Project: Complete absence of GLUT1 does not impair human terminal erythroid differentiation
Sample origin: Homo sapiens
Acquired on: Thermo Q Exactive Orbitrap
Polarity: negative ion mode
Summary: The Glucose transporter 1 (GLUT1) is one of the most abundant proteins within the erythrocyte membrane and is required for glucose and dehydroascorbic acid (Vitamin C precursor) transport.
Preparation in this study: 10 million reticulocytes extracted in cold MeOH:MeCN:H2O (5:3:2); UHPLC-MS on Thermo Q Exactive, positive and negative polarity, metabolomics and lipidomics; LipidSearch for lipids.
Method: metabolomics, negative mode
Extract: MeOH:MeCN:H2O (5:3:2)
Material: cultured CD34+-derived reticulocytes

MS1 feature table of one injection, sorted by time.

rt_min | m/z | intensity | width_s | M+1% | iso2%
3.00 | 849.5966 | 9.1e3 | 6 | - | -
3.00 | 673.4583 | 6.9e3 | 3 | - | -
3.01 | 791.5611 | 1.1e4 | 9 | - | -
3.01 | 315.0749 | 3.0e4 | 3 | - | -
3.01 | 655.1586 | 2.9e4 | 2 | 61 | 34
3.01 | 554.4783 | 2.1e4 | 4 | 51 | -
3.01 | 381.2287 | 1.7e4 | 2 | - | -
3.01 | 417.2049 | 1.7e4 | 2 | - | -
3.01 | 672.1485 | 1.5e4 | 2 | - | -
3.01 | 571.4686 | 1.1e4 | 3 | - | -
3.01 | 197.0133 | 1.0e4 | 5 | - | -
3.01 | 807.5872 | 9.7e3 | 5 | - | -
3.01 | 888.4691 | 9.6e3 | 3 | - | -
3.01 | 341.2693 | 7.4e3 | 3 | - | -
3.02 | 427.2334 | 3.2e4 | 2 | - | -
3.02 | 544.4495 | 3.1e4 | 4 | 39 | -
3.02 | 530.3245 | 1.4e4 | 6 | - | -
3.02 | 135.9436 | 1.0e4 | 3 | - | -
3.02 | 876.5052 | 9.6e3 | 8 | - | -
3.02 | 852.4842 | 9.2e3 | 7 | - | -
3.02 | 299.2588 | 8.5e3 | 3 | - | -
3.02 | 444.2444 | 7.7e3 | 6 | - | -
3.03 | 547.4212 | 1.1e4 | 29 | - | -
3.03 | 351.0722 | 9.6e3 | 9 | - | -
3.03 | 316.7785 | 8.3e3 | 9 | - | -
3.03 | 778.5757 | 7.9e3 | 6 | - | -
3.03 | 100.9243 | 2.0e4 | 11 | - | -
3.03 | 308.2672 | 1.4e4 | 3 | - | -
3.03 | 101.9321 | 1.3e4 | 16 | - | -
3.03 | 103.0384 | 9.4e3 | 2 | - | -
3.03 | 687.4731 | 8.9e3 | 4 | - | -
3.03 | 79.9556 | 8.8e3 | 5 | - | -
3.03 | 299.0983 | 8.2e3 | 10 | - | -
3.03 | 349.0547 | 8.1e3 | 4 | - | -
3.03 | 224.0317 | 5.9e3 | 4 | - | -
3.04 | 128.0086 | 5.5e4 | 40 | - | -
3.04 | 130.9427 | 1.8e4 | 40 | - | -
3.04 | 97.9297 | 1.3e4 | 8 | - | -
3.04 | 156.0653 | 1.2e4 | 14 | - | -
3.04 | 596.3472 | 9.0e3 | 8 | - | -
3.04 | 213.1852 | 8.5e3 | 21 | - | -
3.04 | 97.0642 | 7.2e3 | 3 | - | -
3.04 | 227.0918 | 5.6e3 | 3 | - | -
3.05 | 479.3737 | 1.5e4 | 2 | - | -
3.05 | 515.3498 | 1.2e4 | 2 | - | -
3.05 | 126.9034 | 1.7e4 | 24 | - | -
3.05 | 160.9101 | 9.4e3 | 4 | - | -
3.05 | 145.0492 | 9.0e3 | 8 | - | -
3.05 | 174.9328 | 8.1e3 | 3 | - | -
3.05 | 231.0868 | 7.9e3 | 9 | - | -
3.05 | 560.3350 | 7.9e3 | 3 | - | -
3.05 | 240.0763 | 7.8e3 | 2 | - | -
3.05 | 421.1479 | 6.4e3 | 2 | - | -
3.05 | 112.0024 | 6.4e3 | 4 | - | -
3.06 | 696.9568 | 1.4e4 | 9 | - | -
3.06 | 598.3696 | 1.1e4 | 9 | - | -
3.06 | 797.5517 | 7.5e3 | 6 | - | -
3.06 | 363.1850 | 7.5e3 | 6 | - | -
3.07 | 499.0896 | 9.2e3 | 13 | - | -
3.08 | 718.9878 | 1.1e4 | 6 | - | -
3.08 | 726.5440 | 1.0e4 | 2 | - | -
3.08 | 545.3843 | 9.6e3 | 4 | - | -
3.08 | 257.1390 | 9.5e3 | 9 | - | -
3.08 | 796.5120 | 8.2e3 | 2 | - | -
3.08 | 199.1330 | 7.8e3 | 14 | - | -
3.08 | 168.0291 | 7.4e3 | 2 | - | -
3.08 | 822.6490 | 7.4e3 | 3 | - | -
3.08 | 499.3788 | 5.0e4 | 5 | 36 | -
3.08 | 266.1510 | 2.9e4 | 35 | - | -
3.08 | 785.6692 | 1.8e4 | 9 | - | -
3.08 | 815.5617 | 1.1e4 | 31 | - | -
3.08 | 535.3530 | 1.1e4 | 10 | - | -
3.08 | 330.2910 | 8.5e3 | 17 | - | -
3.08 | 96.0074 | 8.3e3 | 5 | - | -
3.08 | 321.2102 | 8.1e3 | 6 | - | -
3.08 | 179.9878 | 7.3e3 | 15 | - | -
3.08 | 118.0283 | 7.3e3 | 4 | - | -
3.08 | 673.4580 | 7.1e3 | 2 | - | -
3.08 | 374.2381 | 7.1e3 | 4 | - | -
3.08 | 162.9322 | 6.9e3 | 2 | - | -
3.08 | 405.2856 | 6.5e3 | 3 | - | -
3.08 | 759.6173 | 5.8e3 | 3 | - | -
3.09 | 535.4070 | 3.2e4 | 30 | - | -
3.09 | 818.5897 | 1.1e4 | 9 | - | -
3.09 | 136.9630 | 9.6e3 | 6 | - | -
3.09 | 384.2669 | 8.7e3 | 4 | - | -
3.09 | 702.5418 | 8.3e3 | 5 | - | -
3.09 | 257.1026 | 7.5e3 | 4 | - | -
3.10 | 967.5697 | 3.4e4 | 2 | 52 | 47
3.10 | 136.8971 | 3.3e4 | 5 | - | -
3.10 | 394.2959 | 1.7e4 | 7 | - | -
3.10 | 582.3788 | 1.1e4 | 5 | - | -
3.10 | 199.8500 | 1.0e4 | 30 | - | -
3.10 | 421.1481 | 1.0e4 | 4 | - | -
3.10 | 642.5749 | 3.0e4 | 30 | - | -
3.10 | 745.1376 | 1.2e4 | 17 | - | -
3.10 | 185.1536 | 9.6e3 | 10 | - | -
3.10 | 704.4701 | 9.1e3 | 8 | - | -
3.10 | 754.5686 | 9.1e3 | 17 | - | -
3.10 | 475.3905 | 8.7e3 | 3 | - | -
